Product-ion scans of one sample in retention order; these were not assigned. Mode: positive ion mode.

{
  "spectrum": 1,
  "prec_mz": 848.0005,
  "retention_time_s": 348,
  "peakList": [[144.0637,20],[147.0592,8],[168.0696,11],[185.0101,7],[204.0829,100],[205.0675,10],[209.0848,8],[227.9267,9],[249.0073,8],[264.2593,12],[282.2823,16],[284.9933,8],[304.9968,7],[366.1322,35],[372.9285,8],[389.1473,9],[424.0889,9],[432.0074,10],[495.4399,9],[509.2690,8],[514.8185,8],[527.0059,8],[569.2029,13],[604.4395,8],[612.0100,8],[638.5953,12],[639.6028,13],[656.5460,8],[656.6239,26],[657.6470,14],[675.2534,9],[780.8940,8],[789.9255,9],[791.4932,8],[815.5574,10],[846.3884,10]]
}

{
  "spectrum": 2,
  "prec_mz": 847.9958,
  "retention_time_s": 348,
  "peakList": [[118.9908,6],[123.1343,7],[127.0325,7],[138.0545,13],[144.0647,20],[186.0789,14],[204.0842,100],[205.0906,10],[206.0935,6],[207.9128,7],[223.1630,9],[265.2531,10],[282.2255,7],[282.2726,9],[299.1685,9],[357.1813,6],[366.1329,58],[411.2883,9],[454.2239,7],[528.1717,10],[541.8291,7],[561.2424,7],[581.3064,7],[638.6130,24],[639.6078,7],[656.6225,35],[657.6333,10],[715.2908,9],[762.0458,6],[775.9178,7],[786.9859,8],[795.1324,8],[829.9365,9],[833.5541,8],[844.9832,13],[846.4742,13]]
}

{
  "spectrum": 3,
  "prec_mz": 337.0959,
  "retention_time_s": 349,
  "peakList": [[97.1005,43],[139.1147,39],[230.9250,37],[233.0551,39],[245.1029,54],[247.0155,39],[250.9353,46],[254.8742,52],[292.1061,37],[301.2226,56],[326.1726,41],[331.2108,43],[335.2203,100]]
}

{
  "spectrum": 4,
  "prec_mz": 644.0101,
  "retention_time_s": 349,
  "peakList": [[136.9169,5],[165.0897,4],[170.9034,7],[171.0037,4],[173.0202,13],[181.0589,7],[193.1571,4],[242.1447,4],[282.0391,4],[284.9627,4],[316.9397,4],[317.0308,6],[317.0605,13],[337.0888,4],[340.8768,4],[340.9950,5],[348.1259,6],[396.2255,6],[446.9779,6],[457.0286,7],[492.2455,8],[554.1302,5],[554.7485,4],[562.5139,4],[565.4862,6],[582.6456,5],[583.0724,6],[584.9914,8],[591.0692,4],[599.0274,5],[601.9845,4],[602.0384,13],[618.0726,4],[640.2979,5],[640.4026,4],[644.0158,100]]
}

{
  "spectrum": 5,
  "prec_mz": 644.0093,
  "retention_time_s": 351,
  "peakList": [[80.8696,11],[117.9976,9],[140.9964,9],[171.0016,6],[178.1288,8],[196.8909,6],[210.0087,7],[241.1369,6],[243.0283,6],[281.0407,23],[307.0334,6],[317.0637,27],[329.9293,5],[332.9468,9],[353.1927,6],[447.2165,6],[456.7932,9],[467.1286,8],[472.8522,6],[475.9634,7],[488.6848,6],[537.5156,9],[538.0142,5],[541.9998,5],[542.5174,5],[552.3920,6],[571.0036,7],[578.3423,7],[582.0319,7],[602.7482,7],[605.1996,7],[639.9600,5],[641.5294,6],[641.9838,6],[642.4096,6],[644.0128,100]]
}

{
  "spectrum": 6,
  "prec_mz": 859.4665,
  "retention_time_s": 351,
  "peakList": [[126.0538,11],[138.0547,23],[144.0651,9],[168.0593,8],[186.0784,9],[204.0839,100],[205.0885,36],[240.0918,7],[242.2817,17],[264.2662,13],[282.2736,11],[311.9512,11],[317.0588,9],[350.1441,7],[366.0686,7],[366.1381,23],[367.1396,9],[368.1450,7],[370.9141,6],[413.9691,7],[426.3887,7],[512.1932,7],[515.0183,6],[622.0314,15],[664.6227,17],[665.6278,14],[682.6375,22],[683.6420,15],[715.2712,8],[776.1703,7],[787.4346,10],[844.7076,7],[846.7076,8],[849.4404,7],[856.4099,7],[859.4761,14]]
}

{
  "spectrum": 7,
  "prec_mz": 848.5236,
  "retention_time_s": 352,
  "peakList": [[81.9525,7],[126.0562,10],[138.0517,13],[139.0563,8],[168.0339,6],[168.0637,19],[175.1317,8],[187.0806,6],[193.9428,6],[197.8746,9],[204.0844,100],[212.0225,7],[243.1042,7],[260.0392,9],[264.2684,7],[270.9427,7],[301.2843,10],[306.9507,7],[366.1393,14],[434.7012,7],[566.2872,8],[633.7662,7],[638.6151,11],[639.6232,6],[656.6185,23],[657.6245,17],[735.0717,7],[773.9700,8],[777.9487,6],[809.0324,7],[817.5046,7],[818.6774,8],[824.1491,7],[829.4043,7],[846.4561,27],[846.9717,13]]
}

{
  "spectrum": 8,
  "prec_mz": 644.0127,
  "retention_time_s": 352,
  "peakList": [[98.9854,12],[109.0130,4],[154.9405,4],[173.0191,7],[199.0498,7],[207.0107,8],[212.0224,6],[217.0032,5],[234.0041,6],[243.0199,4],[251.0800,7],[278.0579,10],[281.0416,12],[306.8441,4],[313.2693,9],[317.0598,22],[358.8085,7],[400.9740,4],[413.1388,4],[463.2157,4],[567.3223,6],[572.5580,5],[579.2598,6],[580.9940,4],[591.2884,5],[602.0268,4],[604.3163,5],[614.2665,5],[617.1305,4],[620.5551,6],[625.3018,5],[629.3259,8],[630.3207,5],[634.8355,6],[640.1803,6],[644.0145,100]]
}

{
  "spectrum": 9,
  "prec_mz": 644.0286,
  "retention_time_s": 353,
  "peakList": [[97.0768,44],[109.0259,59],[146.0956,44],[173.0227,44],[183.1145,46],[207.0072,100],[242.9940,44],[243.0274,72],[268.0579,65],[281.0382,41],[285.0137,43],[286.9879,52],[287.0639,46],[313.2411,54],[317.0620,52],[318.0613,54],[321.3734,37],[329.0052,46],[333.2403,43],[336.8833,63],[349.0138,65],[350.1901,43],[357.9724,52],[376.3929,39],[389.9646,44],[481.3250,46],[519.1912,43],[568.3987,54],[576.7578,43],[583.9740,41],[595.5012,48],[598.9763,57],[602.9186,39],[611.9906,54],[629.3221,72],[636.9199,41]]
}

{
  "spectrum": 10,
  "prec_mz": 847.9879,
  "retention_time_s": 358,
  "peakList": [[75.0475,8],[126.0545,21],[138.0498,8],[144.0700,16],[150.0555,7],[168.0645,12],[186.0748,41],[204.0472,10],[204.0838,100],[205.0801,8],[216.0253,7],[244.1609,8],[265.2701,12],[273.1823,8],[282.2770,12],[332.0345,8],[366.1105,7],[366.1400,14],[445.8865,9],[451.1920,8],[512.1375,6],[512.1795,9],[528.1768,11],[543.2564,7],[570.2160,10],[576.7399,8],[591.3637,8],[603.9482,9],[639.6111,9],[654.6284,6],[656.5854,13],[656.6266,24],[657.6147,9],[662.3480,6],[679.3746,7],[716.4835,7]]
}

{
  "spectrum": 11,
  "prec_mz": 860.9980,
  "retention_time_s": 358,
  "peakList": [[126.0513,11],[131.8633,7],[138.0540,13],[144.0649,14],[168.0645,15],[186.0737,8],[204.0845,100],[205.0865,18],[206.0917,7],[264.2607,10],[273.1174,6],[282.2791,17],[300.2862,10],[309.0560,6],[350.0972,7],[366.1386,43],[488.1182,7],[512.1766,11],[520.5209,7],[522.8493,7],[524.8484,7],[584.2341,7],[622.0256,21],[624.3726,10],[646.6067,11],[664.6259,19],[665.6282,9],[666.6568,8],[682.6436,27],[683.6181,7],[696.6755,6],[715.2747,12],[786.4355,9],[793.9255,8],[845.7274,9],[859.4564,8]]
}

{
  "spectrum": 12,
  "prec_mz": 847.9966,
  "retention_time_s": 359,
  "peakList": [[115.0869,8],[126.0573,19],[127.0583,8],[138.0545,21],[144.0647,22],[159.0250,11],[168.0632,12],[186.0736,29],[204.0838,100],[205.0904,9],[259.8874,9],[265.2613,17],[278.9822,10],[282.2754,10],[291.2223,8],[301.9109,10],[350.1399,18],[366.1378,45],[367.1407,13],[413.4774,8],[466.7379,10],[470.8845,9],[512.1976,16],[529.2075,9],[609.7947,10],[620.6207,12],[638.6031,15],[639.6021,8],[643.5475,8],[656.6286,25],[657.6393,11],[780.0045,9],[781.5437,13],[823.5463,9],[836.3120,9],[846.4608,13]]
}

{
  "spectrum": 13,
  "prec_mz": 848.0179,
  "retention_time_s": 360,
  "peakList": [[126.0581,20],[138.0567,11],[154.9287,6],[166.0862,5],[186.0744,38],[204.0853,100],[205.0900,9],[270.2811,6],[282.2770,12],[350.0708,6],[350.1389,11],[351.1172,8],[366.1412,24],[367.1393,5],[482.2729,6],[512.2061,13],[513.1904,7],[527.9875,5],[569.2290,9],[570.2253,5],[609.1592,6],[615.3632,6],[635.4457,5],[638.6041,11],[646.6183,7],[656.5549,6],[656.6144,29],[699.6395,6],[705.0857,6],[715.2757,6],[771.4019,5],[777.4515,7],[797.7480,7],[804.3782,6],[839.8478,6],[846.4673,16]]
}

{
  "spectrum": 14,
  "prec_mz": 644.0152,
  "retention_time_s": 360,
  "peakList": [[169.0732,8],[173.0159,12],[184.0708,7],[191.0790,5],[206.7637,7],[208.0106,6],[209.8078,6],[228.1250,5],[242.2708,6],[248.9085,6],[275.2648,6],[281.0352,13],[313.2159,5],[317.0615,52],[318.7321,5],[322.9557,8],[335.1827,6],[377.0163,8],[385.9586,7],[401.2695,6],[417.2609,5],[444.0827,6],[451.2921,5],[490.5137,8],[495.7196,9],[496.0543,5],[559.2032,6],[563.1202,5],[564.6031,5],[582.0097,6],[602.0099,7],[605.1063,5],[606.2939,8],[621.5512,6],[641.0013,10],[644.0101,100]]
}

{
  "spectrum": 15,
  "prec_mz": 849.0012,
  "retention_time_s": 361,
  "peakList": [[84.0467,9],[138.0573,30],[144.0645,12],[168.0599,11],[184.0716,9],[186.0744,28],[204.0849,100],[207.9965,9],[222.0812,8],[265.2448,14],[279.0326,9],[282.2570,9],[283.2836,11],[300.2910,15],[329.1726,8],[334.9132,9],[343.2155,8],[350.1438,11],[366.1383,44],[443.2561,9],[529.2233,8],[534.2511,9],[575.0693,10],[586.6468,8],[622.0377,11],[628.5922,8],[629.0440,10],[656.6177,57],[680.9622,8],[681.4254,8],[778.9556,10],[845.9764,9],[846.4606,16],[846.5872,9],[846.9785,16],[847.4702,13]]
}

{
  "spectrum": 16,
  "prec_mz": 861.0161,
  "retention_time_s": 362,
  "peakList": [[126.0551,21],[138.0544,22],[150.0514,5],[186.0750,23],[204.0396,7],[204.0855,100],[205.0875,12],[206.0869,6],[264.2664,15],[272.0627,6],[278.2593,6],[282.2806,10],[350.1368,8],[366.1389,24],[367.1368,14],[408.0624,6],[424.3803,6],[512.1978,25],[529.1826,6],[569.2093,5],[570.2245,7],[601.1112,7],[613.8562,5],[622.0259,30],[624.3901,6],[647.6198,5],[664.6088,10],[665.6226,10],[682.6323,50],[683.6411,28],[684.6471,8],[715.2844,10],[716.2688,6],[798.8370,6],[844.6866,7],[859.4691,21]]
}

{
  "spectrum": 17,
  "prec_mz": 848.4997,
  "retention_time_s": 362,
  "peakList": [[84.0448,10],[126.0538,57],[138.0570,30],[144.0643,23],[168.0599,15],[186.0753,32],[199.0962,11],[204.0868,100],[205.0909,10],[252.2658,12],[282.2787,15],[330.8522,9],[366.1335,44],[367.1307,13],[381.0850,11],[388.1273,12],[425.3210,11],[452.8767,9],[458.0061,11],[476.4735,12],[499.0308,9],[512.1870,11],[520.2006,10],[528.1937,18],[611.3578,13],[612.8899,10],[623.4125,11],[638.4499,12],[639.6048,12],[656.6328,26],[657.6264,27],[692.8754,10],[774.9900,10],[846.4549,14],[846.9704,14],[848.4929,12]]
}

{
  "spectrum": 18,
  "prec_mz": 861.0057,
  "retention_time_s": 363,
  "peakList": [[126.0538,5],[127.0375,5],[138.0532,6],[144.0133,5],[168.0628,6],[186.0758,12],[204.0836,100],[205.0825,6],[242.2848,12],[264.2654,5],[279.0411,5],[282.2796,9],[304.0801,5],[351.1467,5],[353.6747,5],[365.0887,4],[366.1346,36],[367.1413,6],[413.9750,6],[495.9480,4],[512.2017,6],[528.1891,7],[622.0256,30],[664.6271,13],[665.6131,5],[680.6401,6],[682.6283,30],[683.6351,23],[684.6447,7],[699.6594,4],[705.9196,6],[715.2750,6],[717.2855,5],[786.4426,5],[844.6783,8],[859.4716,19]]
}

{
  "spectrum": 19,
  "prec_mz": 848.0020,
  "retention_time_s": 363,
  "peakList": [[89.0603,8],[117.0945,8],[126.0544,23],[138.0540,9],[144.0698,10],[163.0737,11],[168.0652,9],[186.0697,37],[204.0833,100],[205.0796,8],[206.0888,9],[264.2672,17],[265.2535,10],[279.1910,10],[283.2743,11],[300.2804,12],[335.8963,8],[366.1432,18],[367.1462,8],[395.8422,8],[400.8576,9],[408.8186,10],[431.0095,8],[451.2151,8],[527.4828,12],[611.8726,9],[638.6150,19],[639.5987,10],[656.6277,42],[657.6451,9],[658.1655,9],[683.6283,10],[693.4087,9],[745.9215,8],[789.2274,10],[846.4553,19]]
}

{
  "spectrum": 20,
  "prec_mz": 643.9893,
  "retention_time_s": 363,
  "peakList": [[110.0323,19],[136.9201,22],[154.9429,23],[173.0191,26],[177.1605,19],[190.9964,26],[207.0012,31],[218.1479,22],[243.0217,20],[279.0385,21],[281.0370,76],[281.0844,19],[317.0059,18],[317.0646,100],[318.0678,25],[327.0869,28],[383.3606,20],[414.2538,21],[429.0165,21],[471.3381,18],[507.1861,19],[539.2435,18],[541.2325,20],[563.3384,23],[564.0357,20],[571.0078,24],[582.0156,22],[584.5356,23],[599.0450,20],[602.0134,18],[607.5922,18],[627.3648,18],[629.3288,25],[637.9318,19],[641.5021,25],[642.3903,26]]
}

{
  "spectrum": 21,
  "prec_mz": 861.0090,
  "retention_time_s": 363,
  "peakList": [[126.0576,10],[127.0552,5],[138.0577,11],[144.0647,6],[168.0614,9],[186.0754,28],[204.0822,100],[205.0914,12],[242.2774,8],[271.1621,5],[300.2892,8],[350.1425,6],[362.9546,6],[366.1396,38],[367.1387,6],[445.0166,5],[512.1905,8],[520.5236,6],[528.1864,6],[601.9425,5],[622.0287,15],[624.4058,8],[646.6032,6],[664.6366,8],[666.6301,5],[682.6346,33],[683.6474,20],[684.5653,5],[684.6385,6],[685.9227,6],[787.9550,7],[819.9803,6],[844.6970,9],[850.5023,5],[859.4279,5],[859.4877,13]]
}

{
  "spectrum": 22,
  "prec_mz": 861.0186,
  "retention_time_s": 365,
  "peakList": [[126.0552,26],[127.0571,10],[138.0556,20],[144.0631,20],[168.0625,11],[186.0741,28],[187.0774,11],[204.0864,100],[205.0885,21],[242.0332,9],[242.2795,30],[264.2657,15],[282.2744,17],[283.2816,11],[300.2852,15],[361.2959,6],[366.1381,33],[367.1408,7],[432.0405,10],[476.1911,6],[512.1951,13],[570.2442,10],[585.6353,6],[619.8040,6],[622.0226,30],[646.6180,9],[664.6153,8],[665.6292,13],[682.6400,33],[683.6465,9],[684.6390,14],[705.4066,7],[715.2656,14],[787.9672,9],[845.6892,8],[848.0041,9]]
}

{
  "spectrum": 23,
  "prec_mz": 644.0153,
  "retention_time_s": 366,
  "peakList": [[109.0311,5],[149.0586,5],[153.1324,5],[171.0414,6],[200.8749,4],[206.9976,5],[242.9739,7],[251.9297,5],[260.8759,5],[263.0248,5],[285.9226,6],[292.8554,4],[308.8912,5],[317.0565,17],[337.0960,4],[344.8725,5],[368.7903,5],[384.3275,7],[418.0809,4],[418.7870,6],[455.9748,5],[472.1137,6],[491.0550,5],[499.2169,9],[500.3601,7],[514.1165,6],[559.0234,5],[578.1368,5],[580.9852,6],[592.0421,6],[600.9771,5],[606.9544,10],[612.2751,7],[622.1932,5],[641.4873,10],[644.0107,100]]
}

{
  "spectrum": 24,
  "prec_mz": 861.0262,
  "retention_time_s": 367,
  "peakList": [[126.0525,14],[138.0501,6],[144.0656,9],[145.0667,4],[168.0611,8],[186.0728,21],[204.0847,100],[205.0876,8],[242.2817,8],[243.2789,5],[264.2626,5],[282.2816,8],[347.4001,5],[350.1431,10],[366.1349,34],[444.3805,4],[508.3347,4],[512.2010,17],[528.1846,6],[569.2228,6],[570.2279,6],[622.0327,17],[622.0773,11],[623.0278,6],[624.3992,7],[624.8907,5],[664.6302,5],[682.6265,20],[683.6360,13],[690.2544,4],[715.2888,6],[716.2975,4],[786.4472,6],[844.6879,8],[858.9897,10],[859.4795,23]]
}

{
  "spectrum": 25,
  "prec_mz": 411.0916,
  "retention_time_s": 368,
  "peakList": [[140.9991,4],[155.0079,4],[161.0096,7],[165.1624,5],[177.0108,8],[190.9731,4],[210.9509,6],[214.9952,6],[215.0206,7],[239.2406,5],[289.2519,4],[293.0504,6],[301.3739,7],[304.9702,5],[331.2095,5],[339.2151,6],[353.9666,4],[355.0938,7],[358.8835,5],[361.1956,6],[363.2570,5],[368.0119,4],[370.3383,6],[376.0908,8],[400.0237,6],[406.0229,7],[408.9321,4],[409.0613,10],[409.2176,4],[409.2513,5],[411.0892,100]]
}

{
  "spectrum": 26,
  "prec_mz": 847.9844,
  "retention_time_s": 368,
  "peakList": [[126.0559,47],[138.0537,11],[144.0591,11],[168.0609,7],[169.0676,8],[186.0759,39],[187.0849,6],[204.0864,100],[206.0857,6],[264.2664,8],[275.0526,7],[282.2784,14],[285.0062,8],[297.0962,7],[300.2914,12],[352.1898,6],[366.1394,28],[451.2206,8],[512.2086,14],[531.3361,6],[537.4547,6],[544.2606,6],[592.4071,7],[598.6808,8],[611.3544,6],[638.6055,13],[650.0486,7],[656.6226,25],[657.6232,21],[658.6227,10],[711.4194,7],[773.4087,7],[777.3976,8],[797.9860,7],[841.4565,7],[846.4671,17]]
}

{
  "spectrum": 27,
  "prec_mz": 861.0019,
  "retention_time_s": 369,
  "peakList": [[126.0549,32],[138.0531,12],[144.0664,19],[147.0441,6],[168.0632,14],[169.0718,5],[186.0764,23],[204.0862,100],[205.0909,18],[231.0134,6],[242.2877,7],[262.1707,6],[264.2673,10],[265.2691,10],[271.3032,7],[279.0441,6],[280.2666,6],[282.2774,13],[300.3091,6],[365.8063,5],[366.1396,29],[367.1426,6],[512.1907,7],[528.1932,23],[569.2249,11],[622.0370,19],[664.6260,11],[666.6044,8],[666.6564,7],[682.6354,26],[683.6330,13],[715.2886,12],[778.4357,6],[785.9270,6],[821.2557,6],[859.4726,10]]
}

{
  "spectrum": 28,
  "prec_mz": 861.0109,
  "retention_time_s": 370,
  "peakList": [[126.0511,12],[138.0533,14],[139.0569,7],[168.0637,12],[172.9988,6],[186.0742,28],[204.0841,100],[205.0849,12],[261.0275,7],[264.2594,11],[265.2545,7],[282.2765,17],[300.2876,7],[343.1721,5],[351.1427,9],[361.3132,6],[366.0940,7],[366.1405,41],[367.1442,6],[368.0392,7],[474.8448,6],[512.1818,13],[528.2141,9],[569.2092,9],[602.3811,7],[622.0320,18],[638.6073,7],[664.5542,6],[664.6386,17],[665.6274,6],[666.6763,7],[682.6349,27],[683.6294,13],[684.6405,6],[858.9609,7],[859.4730,18]]
}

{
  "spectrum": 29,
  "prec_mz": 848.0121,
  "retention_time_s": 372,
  "peakList": [[126.0556,22],[127.0384,11],[137.0655,7],[138.0539,31],[139.0554,12],[168.0657,18],[186.0737,34],[203.0264,8],[204.0847,100],[205.0898,24],[252.2652,10],[261.0250,8],[264.2764,7],[282.2809,11],[291.9201,10],[296.0653,7],[350.1447,14],[366.1378,27],[381.4020,7],[399.0437,9],[509.8408,15],[512.1917,8],[566.6002,9],[637.6416,8],[638.5788,7],[638.6138,8],[639.6182,12],[640.6028,9],[647.4882,8],[656.6175,24],[657.6275,31],[671.0953,8],[691.2305,8],[704.5064,8],[715.2894,10],[807.9912,11]]
}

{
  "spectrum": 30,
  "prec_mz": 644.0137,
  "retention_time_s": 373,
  "peakList": [[90.9725,6],[99.9901,9],[127.0424,13],[208.9611,7],[241.9202,10],[257.0189,5],[271.2166,7],[283.0133,7],[286.9806,6],[317.0770,9],[320.9552,9],[324.9928,5],[337.0852,5],[369.8059,6],[399.2416,5],[411.1271,9],[415.7086,10],[445.1799,5],[451.1047,6],[453.8025,4],[479.2513,10],[481.1567,13],[494.8059,5],[510.9120,5],[518.0030,4],[562.0358,4],[585.0790,6],[601.9851,5],[607.9311,9],[611.8798,5],[641.0012,5],[641.2581,4],[641.4230,8],[641.8374,7],[642.4173,6],[644.0148,100]]
}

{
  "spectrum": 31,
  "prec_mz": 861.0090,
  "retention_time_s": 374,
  "peakList": [[126.0059,6],[126.0537,33],[138.0554,20],[144.0654,12],[159.0408,8],[186.0526,5],[186.0744,26],[191.0360,6],[204.0852,100],[205.0706,10],[239.0915,6],[264.2681,9],[282.2744,26],[366.1375,41],[367.1557,9],[442.9773,5],[512.1987,16],[528.1964,5],[569.2241,15],[622.0289,16],[646.6194,12],[664.6293,8],[665.6237,10],[682.6332,19],[683.6362,13],[690.2407,5],[693.9681,6],[705.9075,11],[715.2957,8],[737.3052,5],[794.4467,9],[808.7095,6],[844.6920,5],[858.9664,7],[859.4322,6],[859.4716,12]]
}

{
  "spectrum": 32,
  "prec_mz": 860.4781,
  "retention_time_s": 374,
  "peakList": [[126.0553,31],[138.0553,10],[144.0645,7],[168.0630,9],[186.0741,19],[204.0276,5],[204.0844,100],[206.0907,6],[242.0290,6],[242.2801,15],[261.0268,5],[264.2660,7],[282.2850,8],[300.2822,5],[350.1449,12],[351.1469,7],[366.1031,4],[366.1376,44],[367.1557,8],[512.1953,16],[528.1957,12],[569.2299,5],[622.0270,12],[624.3965,7],[664.6227,9],[665.6147,5],[682.6368,34],[683.6418,24],[684.6279,5],[715.2803,7],[736.9967,5],[773.4046,5],[786.4302,7],[847.5799,4],[858.4863,8],[860.4738,7]]
}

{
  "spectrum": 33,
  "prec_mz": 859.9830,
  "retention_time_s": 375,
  "peakList": [[126.0277,5],[126.0526,24],[138.0551,24],[139.0565,8],[169.0654,5],[186.0754,32],[204.0843,100],[205.0922,30],[242.0259,9],[252.2703,6],[260.0343,6],[264.2668,11],[282.2733,6],[350.1501,7],[366.0812,6],[366.1378,48],[367.1418,7],[475.8498,5],[512.1970,10],[528.1927,12],[622.0275,13],[624.3906,12],[624.8719,6],[646.6063,6],[649.4672,5],[656.6084,5],[664.6191,13],[675.2939,6],[682.6346,43],[683.6370,27],[690.2467,10],[715.2755,11],[716.2869,11],[791.9581,5],[858.4589,9],[859.9798,25]]
}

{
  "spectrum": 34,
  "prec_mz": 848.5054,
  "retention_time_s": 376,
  "peakList": [[126.0567,5],[138.0527,14],[144.0639,14],[168.0643,8],[186.0751,22],[204.0846,100],[205.0862,12],[213.0039,5],[225.0582,6],[240.2400,5],[242.0411,6],[264.2674,6],[282.2769,11],[284.0782,6],[296.2965,5],[301.8050,6],[349.4309,5],[349.8506,5],[350.1398,7],[366.1393,25],[498.6051,5],[512.2020,5],[528.1848,6],[557.8051,5],[592.3810,5],[594.3632,6],[611.3753,5],[638.5965,6],[639.6096,9],[656.6137,26],[657.6175,12],[715.2874,6],[717.2892,6],[820.6831,5],[846.4622,19],[846.9617,24]]
}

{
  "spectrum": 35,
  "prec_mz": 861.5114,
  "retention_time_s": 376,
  "peakList": [[126.0544,35],[127.0477,6],[138.0534,15],[144.0653,14],[168.0673,9],[186.0755,30],[201.0261,5],[204.0578,13],[204.0849,100],[205.0903,10],[206.0897,12],[276.1180,6],[278.0673,7],[282.2753,13],[283.2834,10],[284.0354,8],[350.1469,7],[363.7053,7],[366.1408,13],[455.2906,7],[495.2634,6],[512.1995,7],[528.2214,6],[622.0352,8],[664.6219,15],[665.6360,16],[682.6323,27],[683.6336,15],[691.2702,8],[787.0562,7],[793.9487,9],[806.0477,9],[844.6849,10],[859.4644,15],[859.5098,13],[859.9624,10]]
}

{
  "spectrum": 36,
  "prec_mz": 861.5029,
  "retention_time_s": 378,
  "peakList": [[75.0447,5],[126.0545,16],[127.0558,8],[138.0538,18],[144.0647,11],[186.0732,15],[204.0578,10],[204.0853,100],[242.0312,5],[254.2766,5],[264.2643,13],[282.2772,14],[350.0485,6],[350.1444,7],[366.1353,39],[367.1410,7],[368.1421,11],[464.0956,5],[512.1944,18],[528.1930,6],[569.2116,7],[622.0298,5],[646.6145,5],[664.6193,11],[665.6333,8],[682.6357,43],[683.6350,18],[715.2654,9],[786.4445,5],[793.9461,7],[818.8615,5],[839.0395,5],[844.6816,5],[859.4404,7],[859.4777,7],[859.9663,16]]
}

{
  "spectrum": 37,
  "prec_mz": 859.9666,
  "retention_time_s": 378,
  "peakList": [[126.0534,7],[138.0191,4],[138.0531,22],[144.0637,17],[168.0644,18],[186.0739,23],[187.0745,5],[190.9805,5],[204.0831,100],[205.0845,11],[206.0885,6],[230.0343,4],[264.2672,8],[282.2769,7],[283.2803,5],[350.1496,10],[366.1323,28],[367.1476,5],[434.9251,4],[512.1940,10],[513.2018,6],[528.1899,11],[533.2068,4],[569.2141,5],[622.0219,7],[629.6007,4],[646.6263,6],[664.6266,11],[678.6696,4],[680.6207,5],[682.6377,16],[683.6501,14],[684.6249,6],[715.2751,4],[733.5122,4],[787.4351,5]]
}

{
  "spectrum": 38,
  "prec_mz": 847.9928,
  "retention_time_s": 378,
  "peakList": [[98.0616,6],[126.0557,20],[138.0539,12],[144.0634,20],[168.0652,8],[186.0738,22],[204.0852,100],[282.2787,15],[300.2834,9],[323.0623,7],[350.1465,9],[366.1393,33],[367.1133,6],[367.1449,7],[387.0356,6],[420.4308,5],[464.3350,6],[512.2053,21],[528.1938,11],[569.2210,14],[611.3785,5],[612.3600,5],[616.6137,5],[638.6127,12],[644.6678,6],[656.6152,23],[657.6273,12],[658.6230,7],[682.6368,6],[693.9107,6],[696.9424,5],[716.2756,6],[802.7005,6],[819.6970,7],[846.4520,16],[847.9810,5]]
}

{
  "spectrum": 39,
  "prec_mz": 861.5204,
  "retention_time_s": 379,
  "peakList": [[108.0757,6],[126.0529,23],[131.1521,6],[138.0540,31],[144.0652,15],[169.0704,5],[180.9485,6],[186.0754,14],[204.0851,100],[205.0876,16],[219.0128,5],[264.2691,18],[270.0945,7],[282.2791,14],[301.2934,6],[322.1580,5],[333.0504,10],[366.1362,30],[367.1489,8],[454.0229,5],[478.9661,6],[481.3516,5],[512.1754,7],[513.1942,9],[518.6616,6],[664.6194,20],[665.6395,6],[682.6296,24],[683.6328,16],[684.6533,7],[715.2620,10],[845.7240,10],[857.9929,6],[858.9937,6],[859.4844,12],[859.9802,13]]
}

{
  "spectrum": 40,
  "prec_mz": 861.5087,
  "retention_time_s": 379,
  "peakList": [[126.0537,13],[138.0537,20],[144.0643,5],[168.0643,12],[186.0727,20],[204.0843,100],[252.2714,4],[261.0218,4],[263.2481,4],[264.2710,5],[265.2500,3],[282.2772,13],[300.2876,5],[304.0876,3],[350.1403,15],[357.9345,4],[366.1389,44],[367.1368,5],[441.8044,3],[512.1989,12],[513.1996,3],[528.1843,9],[569.2199,5],[622.0244,5],[624.3813,9],[664.6256,8],[665.6432,5],[666.6500,4],[682.6285,32],[682.7154,5],[683.6320,17],[684.5885,3],[715.2870,10],[786.9436,7],[859.4638,17],[859.9768,12]]
}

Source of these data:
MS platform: impact
Run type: blank
Method: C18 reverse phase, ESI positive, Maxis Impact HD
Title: Malawi Legume Study
Accession: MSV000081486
